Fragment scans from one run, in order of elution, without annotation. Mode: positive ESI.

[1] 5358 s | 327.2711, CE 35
310.1538 100
297.2299 14
309.1430 8
228.0441 6
214.2180 5
282.2789 5
311.3209 5
129.1436 4
292.1351 4
216.0746 3

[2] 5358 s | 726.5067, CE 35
708.5068 100
597.4761 80
709.4672 55
579.0595 28
695.1498 24
666.5419 21
690.3250 20
340.2240 20
468.3696 18
647.5928 18
694.3022 18
691.3981 17
416.2301 17
281.0923 14
629.2950 13
672.8102 11
624.1434 11
267.3117 11

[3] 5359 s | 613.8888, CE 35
595.4888 100
483.2350 43
578.2632 35
481.3686 31
596.4027 24
395.1395 20
325.2186 19
383.2756 17
253.2187 17
369.2077 17
381.3300 17
311.3880 16
526.3993 16
263.1821 13
572.0069 13
466.4906 13
309.2298 13
449.3748 13

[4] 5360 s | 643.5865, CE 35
585.5156 100
381.2944 91
625.4517 63
322.3510 45
341.1430 43
307.3699 43
495.3829 41
599.5928 40
555.3484 39
483.1013 39
367.1829 35
513.3038 35
275.0075 34
529.4477 34
319.3446 33
499.3229 31
383.2946 30
337.2562 30

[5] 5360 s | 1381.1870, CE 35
541.2498 100
936.7998 82
458.2620 51

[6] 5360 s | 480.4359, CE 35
462.3273 100
463.3587 87
444.7367 28
282.1735 24
438.9356 20
263.1985 19
420.2322 18
321.1895 18
250.2106 17
423.4112 16
392.7823 15
442.3639 15
337.1132 14
422.2665 12
352.3755 12
213.1765 12
394.2842 11
333.0711 11

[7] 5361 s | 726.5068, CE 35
597.4104 100
709.3846 48
708.5306 40
707.8096 33
690.0822 30
694.7761 21
667.0910 20
677.4908 14
506.0723 14
617.1005 13
669.3521 12
469.0837 12
647.6840 10
625.5414 10
662.4312 10
710.8586 9
649.6274 9
582.6170 9

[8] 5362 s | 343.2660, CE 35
325.2102 100
301.1958 5
307.1627 5
326.0559 4
137.0025 4

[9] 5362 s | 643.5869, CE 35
625.5858 100
583.5498 64
495.2854 48
624.8787 30
599.5356 30
453.4930 29
422.9181 27
569.3675 26
280.2834 26
547.6578 24
481.2659 24
279.1278 23
401.6536 22
585.2355 21
339.1531 21
600.6758 20
443.1041 20
604.9782 19

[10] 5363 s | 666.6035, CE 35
648.5586 100
592.3981 20
610.0135 17
649.3576 15
606.2208 12
518.5137 11
625.1783 9
450.2915 9
520.3677 9
630.4747 9
452.8970 8
577.0518 8
605.4755 7
495.3210 7
494.1741 7
635.3218 7
554.4709 7
607.3806 6

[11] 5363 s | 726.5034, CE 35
597.4599 100
708.7073 38
337.0066 21
673.0600 16
451.3999 16
418.1702 15
405.2845 13
561.4888 12
650.5965 12
462.2331 11
548.9698 11
663.1781 9
447.3323 9
484.5507 8
666.0708 8
707.7809 8
504.4028 8
622.2247 8

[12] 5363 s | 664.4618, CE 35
647.3626 100
608.4805 15
535.1307 12
646.6323 11
552.1646 9
576.4075 5
489.9672 4
389.1328 4
559.2786 4
233.1649 4
552.7719 3
234.9765 3

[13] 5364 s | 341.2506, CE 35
323.2292 100
305.2451 4

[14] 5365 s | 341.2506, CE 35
325.1863 100
307.2780 10
301.2021 5
123.0966 5

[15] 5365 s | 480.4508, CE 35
462.3482 100
463.3215 34
423.3959 27
365.3443 21
434.4491 18
379.3946 17
392.2107 15
421.2140 14
256.1022 14
404.1995 13
400.9492 13
372.1415 13
444.8749 12
307.8640 12
258.7488 11
435.2680 10
251.2969 10
295.1459 10

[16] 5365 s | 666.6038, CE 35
648.4852 100
649.2670 78
609.0220 37
656.6111 27
630.3185 26
631.3687 23
606.6740 18
327.0757 15
571.5983 14
355.0326 14
609.6339 12
384.2836 11
607.9653 11
550.4800 11
482.1481 11
636.6370 9
618.3653 9
621.0881 9

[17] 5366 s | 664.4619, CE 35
647.2974 100
646.6873 34
277.1596 15
608.4520 11
552.3270 7
535.3430 7
628.4855 7
478.7424 6
604.4426 5
497.2261 4
428.3940 4
449.4540 4
551.5590 4
265.0708 4
321.3362 4
618.4410 3
559.4524 3
299.2244 3

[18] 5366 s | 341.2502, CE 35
323.2813 100
305.3510 4
247.2647 3

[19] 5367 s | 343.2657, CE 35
325.1995 100
307.2520 5
255.2592 5
123.0550 4
301.1942 3

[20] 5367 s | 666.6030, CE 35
648.5436 100
649.4926 31
592.4228 20
630.4584 11
631.4712 10
606.6495 10
517.2617 10
596.2521 9
563.7011 9
608.5887 7
509.3444 7
633.8832 7
550.6913 6
623.4543 6
536.4003 6
265.2359 6
447.1961 5
467.4073 5

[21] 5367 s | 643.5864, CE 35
627.2177 100
626.3730 73
608.9641 70
558.7305 68
557.4141 47
607.9578 41
353.2091 32
547.4735 32
439.4415 30
371.1111 29
472.4750 29
323.2558 28
458.3833 27
562.8843 27
602.7280 25
486.4116 25
570.3450 23
465.1064 21

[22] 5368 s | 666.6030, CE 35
649.4545 100
535.4274 62
635.4413 43
479.3261 43
509.2783 41
437.5067 40
607.5107 39
609.1863 34
621.3554 26
537.3112 26
337.3935 25
435.4691 24
459.2312 23
365.2009 22
589.5871 21
439.0448 20
422.8599 20
519.1220 19

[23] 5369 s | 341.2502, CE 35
323.2578 100
247.2869 4
305.1859 4

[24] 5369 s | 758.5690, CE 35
281.1213 100
740.3279 72
371.1399 35
712.3752 29
515.4004 27
646.3352 25
660.6432 23
502.8083 23
451.2104 23
363.3078 22
509.2213 21
357.3596 19
699.1292 16
741.2676 14
695.2619 13
427.4091 13
267.1779 12
668.4000 12

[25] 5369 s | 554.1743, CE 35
536.2537 100
535.2605 88
493.0941 81
466.4929 52
463.3356 45
419.3112 44
491.2026 40
503.3320 38
479.5496 37
518.7849 36
367.2408 35
423.3932 35
537.1019 33
291.2103 32
454.2701 28
319.2311 27
448.3771 27
365.3817 26

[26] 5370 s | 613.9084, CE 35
596.2159 100
595.2122 55
367.1121 53
525.5550 44
253.2163 39
235.2471 39
455.0728 36
267.2441 36
439.0475 34
483.5445 30
551.4365 28
395.3593 27
209.2182 26
523.4360 25
369.4175 25
365.2415 24
349.2578 24
481.1719 23

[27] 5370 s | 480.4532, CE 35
462.4578 100
420.2898 47
423.1903 37
463.4581 34
444.2500 23
445.0518 20
251.0531 17
470.7455 15
418.3813 15
292.3212 14
306.2578 14
198.9378 14
252.9270 13
193.0290 13
291.1044 11
393.3993 11
348.3179 11
352.0347 11

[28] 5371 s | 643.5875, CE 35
627.1470 100
598.5135 70
575.4574 56
626.5155 51
591.4767 45
502.9255 43
513.0540 41
523.3921 40
531.4809 39
422.8233 29
309.0455 29
454.9473 28
586.4531 28
211.2048 28
348.3857 28
504.0852 28
367.3802 27
551.3815 27

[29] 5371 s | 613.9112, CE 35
596.1576 100
595.1462 99
553.5450 64
267.0303 54
579.3176 48
441.0454 32
383.0803 32
577.7327 31
546.4270 27
425.2608 27
483.3335 22
437.3965 19
507.3996 18
367.8918 17
253.2556 17
195.2024 17
461.0857 17
280.9931 17

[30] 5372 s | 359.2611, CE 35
341.2719 100
251.1728 23
340.6506 13
323.3425 12
313.1705 8
247.1943 8
255.1736 7
262.8972 6
271.0942 6
155.1381 4
265.2954 4
285.1230 3

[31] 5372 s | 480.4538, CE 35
462.3258 100
434.4563 28
463.4320 25
350.0858 18
267.2444 13
444.8714 13
271.1992 12
464.7932 12
422.2778 11
405.4345 11
367.3177 11
366.0895 10
298.0753 10
432.4951 9
458.2552 9
162.0593 8
439.1696 8
449.3492 8

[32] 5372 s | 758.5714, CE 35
281.0741 100
740.4804 83
404.0321 46
409.7014 46
573.2919 45
550.8752 43
670.0457 41
365.3198 40
425.3086 39
324.9556 39
506.4473 37
614.2203 37
686.4807 34
540.4021 30
691.2696 30
527.3839 27
643.4857 25
461.2363 23

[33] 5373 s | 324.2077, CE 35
268.1440 100
212.1916 3

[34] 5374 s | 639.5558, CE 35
621.3266 100
369.2694 58
389.2423 45
467.1824 44
406.7818 42
579.2601 35
351.3080 30
565.3054 30
391.3599 29
622.5566 23
439.2403 22
509.3704 21
537.3546 20
551.2028 20
371.2173 19
611.5866 19
387.4054 18
493.3483 17

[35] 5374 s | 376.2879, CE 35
341.3502 100
340.4218 93
316.2223 34
298.8956 30
320.3037 28
273.2206 25
313.0679 25
359.3288 24
327.2804 23
330.7064 22
345.1483 21
276.7600 19
310.7964 18
323.2594 17
181.1110 17
285.1030 16
182.9866 14
332.3560 14

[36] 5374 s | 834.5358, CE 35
573.3606 100
817.1547 57
799.4909 55
591.1999 53
539.2480 41
335.1648 31
816.1704 25
465.0536 24
312.7030 22
774.3288 17
561.5389 14
613.2719 11
261.2688 10
745.3763 10
776.5468 9
591.9531 9
781.5125 9
802.6212 8

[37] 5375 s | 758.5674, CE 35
740.1821 100
528.6788 52
277.2307 38
281.2396 38
709.1794 32
740.9277 28
598.5002 27
713.2560 25
265.2109 23
544.2462 22
685.0246 22
628.4171 22
238.9037 20
656.4040 19
550.5021 19
468.9390 19
568.5613 18
319.0151 18

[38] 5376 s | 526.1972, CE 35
507.4986 100
508.2152 97
509.2805 71
490.4359 58
479.6860 47
465.3887 38
294.3096 36
275.2083 35
437.3329 31
324.2919 30
379.4630 29
283.7767 26
438.4066 25
459.5613 24
351.1702 24
466.3189 24
484.5192 21
477.1971 19

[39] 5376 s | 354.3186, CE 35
313.2560 100
336.3412 62
331.0353 49
295.2202 6

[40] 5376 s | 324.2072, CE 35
268.1122 100

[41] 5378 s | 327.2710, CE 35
311.3022 100
253.0219 25
255.0343 17
250.8449 9
297.2036 7
298.3626 6
215.1754 5
183.0668 5
312.3360 5
300.2044 4
199.0472 4
181.1518 4
130.9309 4
309.2045 4
174.8669 4
197.0604 4
176.9064 3
137.0360 3

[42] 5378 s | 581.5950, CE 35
563.3937 100
521.4298 61
321.0874 37
349.2744 31
544.8499 30
309.3377 30
523.4594 28
253.1472 24
507.3580 23
303.2834 22
293.2237 20
493.7463 19
549.0394 18
535.4290 17
395.2294 16
223.2834 16
505.3387 15
532.0969 15

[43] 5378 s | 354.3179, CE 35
313.2511 100
336.2337 68
331.1220 36
295.3028 8
337.2393 4
129.1381 3
338.2382 3
330.3546 3

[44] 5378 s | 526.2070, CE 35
508.3322 100
467.5325 87
465.2780 53
491.2969 47
480.0784 43
251.2326 42
509.2480 41
328.3295 39
477.2850 38
506.4726 31
298.2912 29
468.3892 28
354.4186 26
448.8832 26
339.0359 25
496.4503 23
425.4371 23
366.3775 22

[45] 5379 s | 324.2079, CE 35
268.1154 100

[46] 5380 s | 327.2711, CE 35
311.2115 100
252.9282 26
255.1806 18
251.0349 12
293.1367 8
297.2749 8
229.1187 7
183.0301 6
171.0466 6
249.1738 5
215.0909 5
174.9493 5
269.1427 5
283.0289 4
197.0190 4
122.9893 4
137.0598 4
187.0739 4

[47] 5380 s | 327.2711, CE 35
310.2051 100
297.1812 6
282.3320 5
292.2652 4
311.2017 4
214.1122 4
228.0974 3

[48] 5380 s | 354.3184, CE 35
313.2767 100
336.2935 91
331.0089 55
295.3524 8

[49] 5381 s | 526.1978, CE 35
508.3356 100
509.1349 66
507.3667 53
466.4923 36
409.0451 34
251.0216 31
368.1043 19
453.4027 18
438.2283 17
301.2694 16
283.3443 16
476.5312 16
326.0131 14
479.8796 12
485.0363 12
236.8586 11
464.2000 11
296.3429 11

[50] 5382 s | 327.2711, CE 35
311.2760 100
252.9500 29
255.1195 18
250.8889 18
175.0166 8
229.0239 6
137.0591 6
183.0549 5
283.1798 5
312.1140 5
181.2020 4
293.2335 4
197.0882 4
298.0331 3
297.1810 3
122.9520 3
131.0841 3
201.0276 3

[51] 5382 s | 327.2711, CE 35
310.1597 100
292.3013 7
250.1831 7
214.0712 6
297.1425 6
311.1884 3
228.0420 3
128.9541 3

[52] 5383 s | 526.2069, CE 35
509.0561 100
327.3542 62
467.4161 42
507.8170 34
507.0114 32
490.5874 31
396.6780 26
453.2806 25
452.3701 25
441.3823 24
491.3962 23
480.3035 20
437.1782 19
469.2927 19
181.1580 19
468.4581 19
239.2568 18
363.2624 17

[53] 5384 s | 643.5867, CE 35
625.6088 100
371.7612 75
513.5693 27
329.2727 24
323.3940 24
324.8395 23
583.2524 22
453.4426 19
597.3282 18
312.0349 18
555.0612 18
503.3154 18
307.3380 16
439.4522 15
386.7790 15
620.1341 15
487.7068 14
585.2642 14

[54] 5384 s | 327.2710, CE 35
310.2037 100
297.2007 8
282.1947 5
292.2725 4
129.0260 4
228.2070 3

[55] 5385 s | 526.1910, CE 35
508.4269 100
507.5007 53
437.2993 49
465.2542 45
354.1048 32
467.3058 23
423.3619 22
426.3307 21
452.3774 20
279.0339 18
292.1804 17
509.5486 17
327.2880 16
323.1107 14
463.4109 14
490.0964 14
466.2871 13
481.3217 13

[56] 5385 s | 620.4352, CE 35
603.2686 100
602.6152 35
277.1843 13
559.1579 5
321.2167 5
491.0490 5
220.8531 4
532.4603 4
561.9391 4
543.2969 3
584.9639 3
209.0776 3

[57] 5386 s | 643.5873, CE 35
625.4696 100
582.8289 43
438.8673 35
255.1191 32
337.3172 32
607.1185 30
555.4719 25
411.2916 23
267.0997 22
626.5588 21
437.1863 20
310.9395 19
546.4544 18
515.0839 17
378.9849 15
299.0530 15
585.5285 14
396.7379 13

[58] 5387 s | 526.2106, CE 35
509.5165 100
508.5186 84
448.3232 49
367.2337 39
396.3780 34
507.7513 33
323.3177 33
295.0418 26
279.9177 25
355.2280 23
417.4423 20
311.1151 19
321.2613 19
350.3296 19
368.4478 18
491.2789 18
363.3312 16
394.1823 16

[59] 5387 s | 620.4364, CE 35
603.2329 100
277.2418 8
321.2155 5
491.4399 4
265.1403 4
574.2057 3
447.7634 3

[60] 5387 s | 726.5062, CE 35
597.5443 100
695.1027 81
709.2249 80
708.2072 34
668.2236 23
666.3591 21
600.8835 20
395.4366 19
496.3862 18
509.4229 17
658.6644 16
391.0336 15
634.2179 13
501.0974 13
476.4078 12
673.2692 11
691.3859 11
594.7526 11

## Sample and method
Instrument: LTQ-FT (Thermo Fisher Scientific)
Run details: a blank or control run
Data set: LC-MS analysis of parsley
Repository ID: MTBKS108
